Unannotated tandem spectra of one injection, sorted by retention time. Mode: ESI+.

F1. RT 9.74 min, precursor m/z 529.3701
527.388=10000; 276.152=8748; 249.152=7584; 527.279=6916; 526.299=5668; 465.222=5584; 133.089=5168; 501.381=5084; 159.126=4832; 394.940=4832; 388.697=4668; 521.860=4584; 422.260=4500; 271.138=4416; 251.135=4334; 204.078=4250; 99.043=4166; 372.983=4166; 487.371=4166; 232.127=4084; 190.054=4000; 227.125=3834; 321.868=3834; 392.737=3834; 395.209=3666; 395.720=3666; 522.353=3666; 363.152=3584; 485.121=3584; 340.195=3500; 460.346=3500; 521.359=3500; 521.944=3500; 205.190=3416; 298.170=3416; 438.322=3416

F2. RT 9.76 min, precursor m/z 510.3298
507.332=10000; 508.359=7230; 508.323=6592; 499.363=6276; 221.142=3829; 144.080=3776; 508.417=3457; 499.852=3403; 188.101=3350; 254.142=3350; 232.127=3296; 249.117=3191; 276.148=3084; 435.302=3031; 386.228=2977; 186.116=2924; 166.097=2872; 450.260=2872; 226.945=2765; 261.157=2765; 471.107=2765; 210.120=2712; 279.142=2712; 306.890=2712; 508.594=2712; 452.198=2658; 492.565=2658; 337.268=2605; 423.253=2551; 127.039=2500; 283.167=2500; 507.858=2500; 134.089=2446; 286.196=2446; 451.388=2446; 476.306=2446

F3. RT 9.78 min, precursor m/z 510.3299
499.864=10000; 507.332=9625; 508.333=6898; 226.952=4172; 373.210=4117; 468.342=3690; 508.577=3637; 507.862=3584; 467.331=3262; 141.163=3155; 232.126=2888; 257.248=2835; 339.967=2835; 358.769=2835; 442.877=2782; 443.072=2782; 499.357=2782; 253.150=2728; 276.151=2728; 469.357=2728; 507.810=2728; 446.383=2619; 174.138=2566; 175.127=2566; 298.671=2566; 431.354=2566; 489.368=2566; 177.110=2513; 245.190=2513; 373.713=2513; 149.096=2459; 214.181=2459; 470.952=2459; 399.314=2406; 499.212=2406

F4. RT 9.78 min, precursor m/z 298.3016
230.221=10000; 229.220=9062; 197.126=7502; 285.072=6877; 238.136=6720; 244.212=6720; 204.108=6564; 296.108=6095; 255.111=5938; 261.183=5469

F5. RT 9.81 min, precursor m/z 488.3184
485.355=10000; 485.293=6557; 485.790=5628; 177.118=5191; 232.990=3279; 486.296=3279; 254.146=3005; 207.136=2896; 342.655=2896; 486.506=2733; 232.128=2678; 303.156=2622; 143.088=2569; 443.219=2569; 446.056=2569; 351.195=2513; 175.079=2351; 353.175=2351; 486.133=2351; 105.066=2295; 468.335=2295; 447.253=2240; 486.365=2240; 212.100=2186; 319.131=2186; 437.235=2186; 320.202=2131; 420.311=2131; 210.131=2077; 347.112=1968; 189.122=1913; 205.073=1913; 216.919=1913; 319.191=1913; 467.341=1913

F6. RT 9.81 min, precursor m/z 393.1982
149.021=10000; 155.092=7504; 253.198=6479; 145.020=6367; 193.153=5455; 374.106=5115; 331.167=4888; 358.227=4888; 278.209=4661; 353.167=4661; 265.148=4434; 327.234=4434; 362.193=4434; 378.314=4434; 116.964=4206; 185.153=4091; 391.310=4091

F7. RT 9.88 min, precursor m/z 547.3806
421.328=10000; 545.423=3120; 422.333=2375; 545.325=2271; 481.270=1699; 545.368=1578; 544.403=1231; 235.130=1040; 408.879=1006; 545.258=1006; 498.492=988; 285.960=971; 545.854=971; 205.121=936; 165.095=919; 183.036=884; 441.297=884; 170.127=867; 241.140=867; 343.281=867; 344.192=867; 510.838=867; 206.904=850; 312.703=850; 378.205=850; 142.085=832; 264.170=832; 545.565=832; 142.059=780; 183.133=780; 301.153=780; 417.321=780; 503.234=780; 213.075=763; 233.126=763; 289.210=763

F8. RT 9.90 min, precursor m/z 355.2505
337.220=10000; 353.302=9333; 126.111=8164; 231.119=7831; 167.067=7664; 220.933=7664; 310.833=7163; 336.243=7163; 320.853=6830; 245.726=6663; 300.289=6663; 329.889=6663; 353.170=6496; 187.053=6329; 234.154=6329; 313.869=6329; 99.077=5998; 353.263=5998; 296.295=5831; 307.855=5831; 178.095=5498

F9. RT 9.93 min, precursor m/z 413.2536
410.473=10000; 411.475=7539; 108.994=4672; 275.940=4425; 157.102=4344; 199.151=4261; 115.080=4181; 161.132=4181; 197.137=4181; 397.388=4181; 253.201=4097; 328.286=3933; 134.097=3606; 236.095=3525; 379.340=3525; 399.004=3442; 214.111=3361; 411.340=3361; 273.219=3278; 313.028=3278; 371.168=3278; 345.260=3197; 396.428=3197; 186.227=3114; 301.143=3114; 345.897=3114; 353.197=3114; 365.210=3033; 397.078=3033; 97.100=2950; 123.117=2950; 233.224=2950; 341.249=2869; 411.235=2049

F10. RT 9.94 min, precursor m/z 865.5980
306.084=10000; 263.165=9439; 377.022=8877; 193.087=8455; 861.660=8455; 572.198=7889; 320.863=7750; 579.352=7750; 669.773=7610; 862.558=7610; 369.148=7327; 861.580=7327; 218.104=7044; 588.233=7044; 702.851=6905; 226.952=6761; 472.215=6761; 804.013=6622; 140.071=6339; 750.457=6339; 192.077=6200; 273.114=6200; 469.149=6200; 251.128=6060; 278.119=6060; 391.290=6060; 483.246=6060; 517.388=6060; 605.341=6060; 347.231=5917; 243.946=5777; 509.402=5777; 139.034=5633; 318.299=5633; 766.389=5633; 343.171=5494

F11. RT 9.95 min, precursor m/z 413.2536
410.476=10000; 411.469=4940; 145.109=3736; 371.160=3652; 301.139=3527; 189.026=2905; 393.352=2491; 411.303=2448; 373.167=2283; 181.102=2242; 395.367=2117; 394.402=2076; 364.267=1992; 395.151=1992; 260.932=1951; 226.211=1909; 209.042=1868; 363.724=1868; 135.080=1826; 152.132=1826; 342.179=1826; 410.252=1826; 350.833=1743; 353.282=1743; 138.139=1702; 216.907=1702; 302.782=1702; 316.279=1660; 323.328=1660; 347.286=1660; 355.189=1660; 397.356=1660; 123.079=1618; 377.331=1618; 175.148=1577; 201.153=1577

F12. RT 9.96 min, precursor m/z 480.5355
413.287=10000; 191.120=6935; 185.088=6818; 444.308=6480; 241.182=5682; 121.107=5568; 311.290=5455; 477.266=5341; 152.132=5227; 167.070=5000; 186.143=5000; 257.299=5000; 197.092=4886; 335.308=4886; 256.301=4773; 237.118=4659; 207.058=4545; 373.136=4545; 407.179=4432; 435.389=4432; 441.286=4432; 163.152=4318; 285.227=4318; 202.125=4205; 242.279=4205; 246.101=4205; 415.352=4205; 478.236=4205; 307.308=4091; 323.322=4091; 235.200=3977; 437.337=3864

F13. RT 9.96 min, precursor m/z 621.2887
561.284=10000; 562.286=4201; 473.232=2262; 593.277=1905; 533.250=1811; 619.293=1735; 460.227=1718; 563.292=1675; 492.254=1412; 461.231=1403; 548.264=1344; 594.274=1207; 520.241=1148; 459.211=1097; 505.223=859; 534.256=817; 462.230=808; 576.256=782; 595.303=765; 564.297=731; 592.263=714; 560.278=680; 506.261=672; 447.214=604; 488.256=587; 595.276=587; 504.250=578; 487.213=570; 515.237=561; 606.284=553; 547.276=536; 589.278=527; 226.955=510; 575.262=510; 592.493=510; 341.032=493

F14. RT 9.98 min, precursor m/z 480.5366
127.073=10000; 463.382=9701; 477.184=8335; 354.680=7575; 281.185=7425; 269.208=7126; 219.205=6515; 227.200=6515; 242.295=6515; 127.151=6365; 451.232=6365; 473.422=6365; 149.064=6213; 393.012=6213; 268.001=5910; 269.185=5910; 441.294=5910; 172.061=5757; 177.946=5757; 256.308=5757; 427.356=5757; 431.908=5757; 478.781=5757; 439.285=5608; 477.402=5608; 478.384=5608; 242.924=5455; 276.109=5455; 288.916=5305; 459.287=5305; 413.268=4395

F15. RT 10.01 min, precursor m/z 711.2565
643.289=10000; 665.274=5186; 644.294=4778; 645.295=1775; 709.399=1689; 708.471=1313; 666.276=1246; 645.460=1058; 212.072=1041; 201.162=956; 474.736=922; 349.248=905; 542.230=905; 429.210=887; 319.231=870; 682.395=870; 204.106=853; 335.182=853; 709.478=853; 189.013=836; 261.223=836; 650.406=836; 416.124=819; 708.508=819; 107.048=802; 173.011=802; 286.149=802; 707.457=802; 219.179=785; 343.220=785; 339.286=768; 669.270=768; 149.097=751; 325.237=751; 379.927=751; 427.223=751

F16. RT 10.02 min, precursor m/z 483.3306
413.269=10000; 481.265=4453; 481.553=4150; 480.551=2937; 414.272=2898; 415.270=1555; 317.236=817; 453.705=712; 460.312=685; 165.088=672; 301.142=646; 289.086=632; 277.139=619; 359.113=606; 94.062=566; 184.202=566; 480.818=566; 158.960=540; 173.081=540; 414.372=540; 415.158=540; 223.234=487; 270.316=474; 317.123=474; 445.334=474; 480.386=474; 165.045=461

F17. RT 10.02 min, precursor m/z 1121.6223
643.291=10000; 644.293=5991; 226.952=1893; 621.305=1709; 645.304=1378; 362.928=1323; 498.894=1177; 1121.624=1158; 737.426=1103; 734.478=938; 306.904=864; 425.239=864; 1057.490=864; 499.312=845; 555.180=827; 135.081=809; 731.310=809; 420.855=790; 729.275=790; 865.272=772; 241.054=754; 416.157=754; 553.400=754; 622.312=754; 685.409=754; 801.280=754; 204.072=735; 300.964=735; 303.119=735; 399.272=735; 424.152=735; 428.718=735; 447.062=735; 477.163=735; 501.369=717; 893.208=717

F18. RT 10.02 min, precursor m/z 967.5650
643.293=10000; 644.292=4175; 645.290=1398; 495.293=634; 643.901=559; 581.324=540; 199.152=522; 194.959=513; 476.173=503; 284.120=494; 216.931=485; 903.587=475; 362.178=447; 666.271=447; 669.332=447; 332.313=438; 494.184=438; 305.114=429; 353.198=419; 965.536=419; 965.679=419; 351.297=410; 484.407=410; 611.302=410; 651.407=410; 247.074=401; 363.263=401; 475.318=401; 561.289=401; 624.286=401; 647.907=401; 749.511=401; 841.558=401

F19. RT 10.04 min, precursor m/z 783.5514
393.299=10000; 413.268=4734; 394.301=2637; 414.269=1331; 395.305=481

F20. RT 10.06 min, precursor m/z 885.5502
495.301=10000; 413.266=3706; 496.303=3047; 414.270=1013; 497.309=955; 301.144=440

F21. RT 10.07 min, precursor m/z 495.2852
226.950=10000; 413.264=9294; 362.928=8285; 108.081=5457; 471.377=5052; 270.314=4950; 395.178=4950; 493.396=4749; 203.185=4647; 243.122=4647; 311.164=4647; 380.039=4647; 199.956=4545; 206.967=4545; 429.269=4545; 405.186=4245; 409.170=4245; 461.316=4245; 476.276=4245; 492.552=4041; 149.019=3941; 168.987=3941; 437.239=3941; 443.361=3941; 455.313=3941; 493.202=3839; 219.143=3738; 414.396=3738; 208.965=3638; 281.863=3638; 339.234=3638; 477.349=3638; 137.098=3536; 491.784=3536; 492.320=3536; 158.964=3233

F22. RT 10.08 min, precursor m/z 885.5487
495.298=10000; 413.265=5996; 496.304=3420; 497.304=1426; 882.594=1265; 494.558=1167; 415.272=1118; 498.320=1118; 451.370=972; 459.155=972; 461.332=972; 135.120=940; 467.134=891; 207.133=826; 414.273=826; 215.143=811; 550.201=811; 401.258=778; 221.154=762; 226.952=762; 265.959=762; 362.924=762; 243.942=745; 434.153=745; 583.445=745; 816.550=745; 292.186=729; 416.038=729; 432.781=729; 338.970=713; 417.331=713; 513.142=713; 548.298=713; 495.569=697; 512.345=697; 883.538=697

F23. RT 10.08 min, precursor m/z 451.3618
413.267=10000; 414.272=1404; 246.092=728; 160.986=553; 161.133=522; 253.185=512; 337.159=502; 313.264=461; 449.203=451; 413.143=441; 207.142=420; 313.137=410

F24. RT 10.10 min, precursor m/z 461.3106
417.330=10000; 427.360=7155; 166.094=4784; 189.129=4052; 219.143=3621; 428.357=3277; 399.352=3190; 459.343=3105; 418.336=2974; 162.102=2933; 205.127=2845; 331.263=2845; 233.239=2630; 155.077=2544; 123.115=2500; 204.122=2500; 199.095=2372; 161.047=2328; 459.307=2328; 217.123=2284; 444.364=2284; 149.104=2156; 395.340=2156; 175.072=2112; 109.105=2026; 147.115=2026; 458.471=2026; 163.112=1983; 201.125=1983; 139.084=1940; 194.090=1897; 245.156=1897; 336.940=1897; 173.060=1854; 242.090=1854; 193.095=1810

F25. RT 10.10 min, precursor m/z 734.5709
474.378=10000; 236.151=5085; 456.365=4020; 496.362=2632; 475.388=2573; 497.369=1897; 237.153=1328; 476.381=1316; 669.468=1304; 478.350=1138; 457.369=1091; 314.276=878; 158.968=818; 250.117=806; 262.098=724; 456.424=724; 505.400=724; 732.549=724; 164.115=676; 239.235=640; 670.457=640; 294.945=617; 144.102=593; 163.115=593; 383.192=593; 418.160=593; 129.994=581; 339.153=581; 347.279=581; 376.335=581; 455.102=581; 162.116=569; 191.098=545; 298.906=545; 356.068=545; 517.272=545

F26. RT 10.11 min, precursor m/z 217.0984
215.122=10000; 109.099=6002; 215.084=5500; 200.925=5373; 183.098=4500

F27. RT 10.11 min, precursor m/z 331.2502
329.243=10000; 139.072=9287; 329.156=7426; 129.987=7283; 174.088=6998; 250.863=6284; 175.151=5999; 259.084=5713; 329.193=5571

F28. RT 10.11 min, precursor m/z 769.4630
236.150=10000; 474.382=9068; 748.571=8242; 749.569=6252; 226.952=5666; 767.581=4612; 766.573=4571; 477.402=4299; 362.926=4024; 766.650=3673; 732.581=3595; 747.533=3360; 475.378=3165; 491.261=2891; 519.292=2852; 756.573=2852; 498.905=2774; 529.395=2774; 767.502=2774; 638.465=2735; 510.340=2696; 528.390=2696; 734.596=2656; 765.507=2617; 566.885=2345; 144.101=2306; 750.562=2306; 201.137=2228; 375.235=2150; 495.158=2150; 733.582=2150; 719.522=2110; 339.296=2071; 369.295=2071; 564.726=2071; 619.219=2071

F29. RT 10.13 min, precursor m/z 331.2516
218.866=10000; 329.243=9552; 153.136=7912; 231.177=7912; 123.119=7164; 129.987=6272; 329.182=6272; 195.119=5972; 270.087=5672; 311.161=5672; 237.036=5376; 329.155=3880

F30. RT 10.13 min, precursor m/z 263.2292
261.131=10000; 263.232=1881; 189.163=948; 132.977=859; 242.874=785; 128.955=726; 211.849=726; 170.104=682; 93.073=667; 109.103=637; 151.142=637; 95.085=607; 188.150=607; 123.115=593; 163.148=578; 239.844=533; 261.097=518; 245.223=489; 129.988=474

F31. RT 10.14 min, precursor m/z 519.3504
517.368=10000; 517.228=7820; 516.371=5999; 199.123=5363; 503.306=5091; 475.330=4909; 270.305=4364; 517.652=4364; 351.252=4272; 477.315=4181; 121.103=4090; 193.082=3998; 341.135=3998; 439.277=3998; 321.236=3910; 357.700=3818; 159.053=3636; 203.143=3636; 212.135=3636; 261.148=3636; 221.128=3545; 147.120=3453; 167.027=3453; 418.347=3453; 263.123=3362; 209.037=3273; 245.100=3273; 297.095=3273; 473.371=3182; 513.810=3182; 451.360=2999; 517.428=2908

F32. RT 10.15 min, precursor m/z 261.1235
259.137=10000; 245.224=8353; 195.066=6942; 162.092=6586; 259.115=5766; 202.154=5413; 122.108=4940; 175.148=4822; 219.095=4469; 189.054=4352; 259.077=4234; 174.014=4116; 209.143=4116

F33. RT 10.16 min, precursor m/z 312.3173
158.962=10000; 264.236=9333; 236.276=8799; 246.236=7603; 308.271=6535; 283.173=6268; 310.281=6135; 189.161=5868; 310.310=5868; 166.135=5734; 229.205=5734; 263.236=5734; 309.268=5734; 181.084=5601; 109.101=5467; 153.093=5467; 107.083=5334; 164.074=5334; 165.121=5334; 267.086=5200; 245.221=5067; 181.199=4933; 310.199=4800; 143.028=4666

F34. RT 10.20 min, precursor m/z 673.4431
671.454=10000; 669.459=4654; 670.468=4225; 417.228=2807; 499.377=2807; 319.147=2647; 235.100=2327; 259.129=2246; 226.950=2166; 669.616=2138; 339.194=2058; 604.402=1952; 343.193=1924; 670.945=1871; 418.240=1845; 362.921=1737; 611.437=1737; 597.428=1711; 96.093=1551; 335.141=1551; 401.995=1551; 252.891=1524; 165.089=1498; 389.204=1498; 539.369=1498; 193.081=1470; 333.958=1444; 261.149=1417; 303.101=1364; 610.426=1364; 265.151=1337; 639.382=1337; 109.024=1310; 179.062=1310; 671.548=1310; 161.060=1283

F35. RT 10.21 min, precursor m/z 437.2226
187.024=10000; 435.290=9515; 434.280=8783; 184.891=7929; 435.348=7567; 351.117=6709; 133.085=6220; 418.306=6100; 123.115=5246; 294.186=5246; 373.164=5246; 279.159=5123; 398.325=5123; 216.919=4880; 133.105=4757; 149.023=4757; 215.088=4634; 421.238=4634; 404.173=4515; 435.207=4515

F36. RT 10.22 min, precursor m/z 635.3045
575.295=10000; 226.949=8492; 547.275=5318; 362.928=5041; 430.913=4983; 606.282=3925; 576.300=3675; 633.460=3036; 501.261=2757; 498.901=2478; 591.292=2284; 549.283=2228; 607.293=2199; 600.278=2061; 361.227=2005; 294.938=1837; 561.279=1810; 277.137=1782; 461.226=1755; 633.358=1727; 474.234=1699; 569.311=1643; 632.455=1615; 331.189=1587; 586.457=1587; 306.216=1559; 534.254=1559; 621.621=1531; 337.275=1476; 591.258=1476; 596.223=1448; 617.419=1448; 560.246=1420; 155.084=1392; 217.079=1392; 150.132=1365

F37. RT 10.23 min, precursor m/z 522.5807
184.886=10000; 503.307=9566; 480.348=8143; 519.835=7854; 211.037=7710; 519.333=7571; 104.111=7426; 388.866=7426; 479.390=7426; 488.306=7426; 350.210=7143; 520.280=7143; 371.174=6998; 440.210=6998; 162.129=6715; 481.387=6715; 251.159=6570; 420.359=6426; 119.078=6287; 253.172=6287; 513.299=6287; 205.127=6142; 226.953=6142; 306.895=6142; 451.210=6142; 505.326=6142; 519.398=6142; 520.376=6142; 271.320=5998; 337.359=5998; 397.319=5998; 475.371=5998; 481.292=5998; 183.098=5856; 458.958=5856; 286.145=5711

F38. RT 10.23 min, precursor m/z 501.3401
226.951=10000; 158.959=2405; 203.069=1803; 485.349=1645; 227.088=1614; 166.089=1550; 148.009=1424; 377.237=1424; 245.059=1392; 457.118=1360; 499.324=1360; 318.896=1328; 481.374=1328; 133.098=1298; 231.076=1298; 368.881=1298; 414.302=1266; 437.225=1266; 455.341=1266; 457.262=1266; 143.078=1234; 249.140=1234; 353.237=1234; 484.361=1234; 417.344=1202; 430.898=1202; 227.025=1170; 498.358=1170; 499.361=1170; 415.294=1139; 189.056=1107; 363.374=1107; 438.329=1107

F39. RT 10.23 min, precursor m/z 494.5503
158.965=10000; 492.558=9318; 240.911=7159; 342.871=6934; 242.283=6708; 173.102=6590; 455.319=6139; 360.762=5910; 226.952=5798; 415.270=5682; 492.290=5682; 210.096=5569; 125.130=5228; 337.117=5116; 359.832=5116; 395.208=5116; 455.116=5116; 250.157=4887; 270.321=4659; 294.923=4659; 349.057=4546; 290.300=4434; 403.148=4434; 137.132=4318; 217.097=4318; 428.267=4205; 317.795=4093; 447.367=4093; 449.250=4093; 492.400=4093; 288.933=3977; 348.336=3977; 365.194=3977; 376.318=3977; 427.272=3977; 463.267=3977

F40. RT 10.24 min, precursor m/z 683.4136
173.078=10000; 594.316=9933; 681.326=9875; 681.455=8618; 681.400=8052; 550.513=5345; 679.470=5345; 223.096=5283; 640.414=5221; 531.375=4966; 403.109=4844; 284.296=4403; 623.458=4151; 373.203=4088; 218.039=3836; 595.475=3774; 459.320=3712; 466.372=3712; 519.227=3712; 579.293=3712; 409.032=3460; 608.635=3460; 524.461=3208; 635.306=3208; 300.158=3083; 403.220=3083; 437.246=3083; 248.134=3018; 385.101=3018; 143.077=2956; 285.302=2893; 355.061=2893; 538.591=2893; 321.245=2831; 339.200=2831; 545.234=2831

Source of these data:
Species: Cyanobacteria
Mass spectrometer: maXis
Preparation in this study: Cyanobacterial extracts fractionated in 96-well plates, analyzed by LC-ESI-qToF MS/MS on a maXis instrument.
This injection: method: LC-ESI-qToF MS/MS, maXis
Study: Cyanobacteria
